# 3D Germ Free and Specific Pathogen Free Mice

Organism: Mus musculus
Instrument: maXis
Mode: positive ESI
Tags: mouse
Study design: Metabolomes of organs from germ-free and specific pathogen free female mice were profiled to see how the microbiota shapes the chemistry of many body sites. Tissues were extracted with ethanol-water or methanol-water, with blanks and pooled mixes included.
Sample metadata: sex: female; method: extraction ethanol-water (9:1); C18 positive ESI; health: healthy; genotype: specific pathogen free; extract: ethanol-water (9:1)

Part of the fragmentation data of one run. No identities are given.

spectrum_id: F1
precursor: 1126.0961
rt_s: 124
idx | peak_mz | int
1 | 118.061 | 12
2 | 145.079 | 10
3 | 170.062 | 15
4 | 188.072 | 57
5 | 189.075 | 11
6 | 203.051 | 8
7 | 205.097 | 100
8 | 206.097 | 20
9 | 221.989 | 9
10 | 568.555 | 8
11 | 570.961 | 11
12 | 644.033 | 8
13 | 862.045 | 11
14 | 892.287 | 9
15 | 904.190 | 11
16 | 916.768 | 14
17 | 921.984 | 15
18 | 922.035 | 16
19 | 922.987 | 20
20 | 923.153 | 10
21 | 937.084 | 10
22 | 1122.945 | 15

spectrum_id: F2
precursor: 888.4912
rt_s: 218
idx | peak_mz | int
1 | 187.106 | 12
2 | 214.137 | 12
3 | 215.133 | 12
4 | 216.100 | 12
5 | 217.115 | 14
6 | 231.166 | 18
7 | 244.132 | 13
8 | 297.151 | 19
9 | 368.184 | 12
10 | 390.212 | 16
11 | 400.217 | 15
12 | 433.250 | 14
13 | 441.197 | 17
14 | 444.232 | 13
15 | 458.226 | 37
16 | 459.256 | 13
17 | 539.307 | 14
18 | 562.307 | 13
19 | 605.354 | 12
20 | 748.409 | 15
21 | 885.434 | 12
22 | 888.493 | 100

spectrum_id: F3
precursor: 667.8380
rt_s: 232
idx | peak_mz | int
1 | 86.096 | 23
2 | 155.081 | 24
3 | 200.138 | 26
4 | 214.167 | 17
5 | 215.139 | 21
6 | 259.096 | 17
7 | 263.133 | 24
8 | 314.213 | 24
9 | 343.197 | 40
10 | 344.177 | 26
11 | 355.206 | 17
12 | 357.213 | 100
13 | 403.195 | 57
14 | 404.197 | 38
15 | 425.278 | 24
16 | 441.224 | 20
17 | 442.269 | 23
18 | 455.246 | 24
19 | 456.254 | 20
20 | 602.300 | 22
21 | 664.346 | 18
22 | 665.333 | 17

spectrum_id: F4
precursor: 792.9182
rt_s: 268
idx | peak_mz | int
1 | 173.127 | 24
2 | 175.123 | 17
3 | 290.195 | 20
4 | 326.248 | 16
5 | 337.247 | 25
6 | 337.705 | 17
7 | 462.265 | 21
8 | 463.268 | 18
9 | 465.179 | 14
10 | 480.278 | 100
11 | 481.278 | 26
12 | 482.273 | 14
13 | 498.282 | 19
14 | 502.294 | 14
15 | 517.296 | 18
16 | 538.284 | 32
17 | 539.279 | 18
18 | 642.324 | 15
19 | 672.299 | 18
20 | 687.798 | 14
21 | 736.882 | 14
22 | 789.474 | 14

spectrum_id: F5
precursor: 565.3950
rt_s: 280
idx | peak_mz | int
1 | 86.096 | 12
2 | 107.087 | 7
3 | 110.068 | 6
4 | 115.048 | 6
5 | 120.080 | 12
6 | 130.074 | 7
7 | 158.091 | 6
8 | 166.086 | 7
9 | 175.114 | 8
10 | 195.078 | 6
11 | 200.183 | 6
12 | 213.126 | 6
13 | 226.122 | 6
14 | 230.155 | 8
15 | 252.105 | 7
16 | 302.158 | 6
17 | 319.263 | 9
18 | 337.256 | 10
19 | 355.199 | 6
20 | 495.340 | 9
21 | 547.390 | 6
22 | 565.395 | 100

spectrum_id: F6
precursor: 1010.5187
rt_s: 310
idx | peak_mz | int
1 | 191.158 | 9
2 | 229.155 | 60
3 | 328.113 | 17
4 | 344.190 | 9
5 | 374.277 | 9
6 | 417.288 | 9
7 | 435.288 | 10
8 | 467.348 | 13
9 | 495.258 | 16
10 | 544.262 | 10
11 | 556.259 | 100
12 | 557.261 | 9
13 | 557.360 | 9
14 | 569.171 | 8
15 | 580.332 | 11
16 | 580.418 | 9
17 | 584.371 | 10
18 | 608.344 | 24
19 | 610.357 | 9
20 | 669.346 | 9
21 | 670.338 | 9
22 | 974.520 | 8

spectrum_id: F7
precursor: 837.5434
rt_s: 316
idx | peak_mz | int
1 | 373.276 | 4
2 | 393.284 | 3
3 | 429.261 | 64
4 | 430.265 | 20
5 | 431.277 | 100
6 | 431.371 | 3
7 | 432.279 | 32
8 | 433.281 | 4
9 | 447.269 | 5

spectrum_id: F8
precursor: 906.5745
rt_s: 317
idx | peak_mz | int
1 | 84.047 | 4
2 | 129.107 | 3
3 | 431.274 | 4
4 | 432.278 | 3
5 | 464.283 | 100
6 | 465.287 | 25
7 | 466.274 | 5
8 | 482.292 | 36
9 | 483.299 | 8
10 | 498.285 | 4
11 | 500.305 | 37
12 | 501.308 | 15

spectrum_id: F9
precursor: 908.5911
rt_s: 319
idx | peak_mz | int
1 | 82.034 | 3
2 | 105.054 | 3
3 | 147.115 | 4
4 | 229.156 | 4
5 | 247.118 | 3
6 | 254.151 | 3
7 | 282.112 | 4
8 | 314.140 | 3
9 | 464.088 | 3
10 | 464.283 | 100
11 | 464.369 | 7
12 | 465.288 | 25
13 | 466.281 | 11
14 | 482.293 | 27
15 | 483.012 | 3
16 | 483.292 | 9
17 | 484.294 | 6
18 | 500.098 | 5
19 | 500.304 | 28
20 | 501.305 | 19
21 | 650.861 | 3
22 | 660.236 | 4

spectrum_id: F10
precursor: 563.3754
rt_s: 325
idx | peak_mz | int
1 | 140.062 | 11
2 | 152.079 | 15
3 | 172.116 | 12
4 | 179.083 | 12
5 | 185.075 | 11
6 | 197.129 | 11
7 | 206.947 | 12
8 | 215.119 | 11
9 | 223.119 | 11
10 | 253.192 | 12
11 | 263.131 | 12
12 | 273.061 | 11
13 | 337.106 | 13
14 | 348.948 | 11
15 | 358.210 | 11
16 | 386.177 | 12
17 | 437.257 | 14
18 | 459.948 | 11
19 | 483.205 | 12
20 | 487.343 | 12
21 | 524.710 | 13
22 | 563.378 | 100

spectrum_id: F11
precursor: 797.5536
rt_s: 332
idx | peak_mz | int
1 | 99.046 | 4
2 | 140.140 | 4
3 | 159.116 | 5
4 | 163.148 | 3
5 | 213.109 | 3
6 | 247.169 | 5
7 | 289.786 | 3
8 | 319.240 | 4
9 | 337.254 | 8
10 | 338.249 | 4
11 | 344.266 | 4
12 | 347.901 | 3
13 | 353.248 | 3
14 | 355.263 | 100
15 | 356.266 | 28
16 | 371.249 | 5
17 | 373.273 | 73
18 | 374.276 | 26
19 | 389.266 | 14
20 | 390.267 | 7
21 | 391.278 | 12
22 | 403.760 | 3

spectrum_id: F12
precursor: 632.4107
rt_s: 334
idx | peak_mz | int
1 | 245.162 | 4
2 | 261.188 | 3
3 | 355.263 | 100
4 | 356.266 | 29
5 | 357.274 | 9
6 | 371.259 | 3
7 | 373.273 | 49
8 | 374.277 | 16
9 | 410.252 | 9
10 | 419.255 | 6
11 | 419.763 | 4
12 | 428.268 | 5
13 | 428.771 | 4
14 | 431.279 | 7
15 | 432.277 | 4
16 | 437.273 | 7
17 | 437.774 | 6
18 | 447.239 | 8
19 | 448.246 | 6
20 | 465.251 | 17
21 | 466.257 | 8
22 | 483.269 | 3
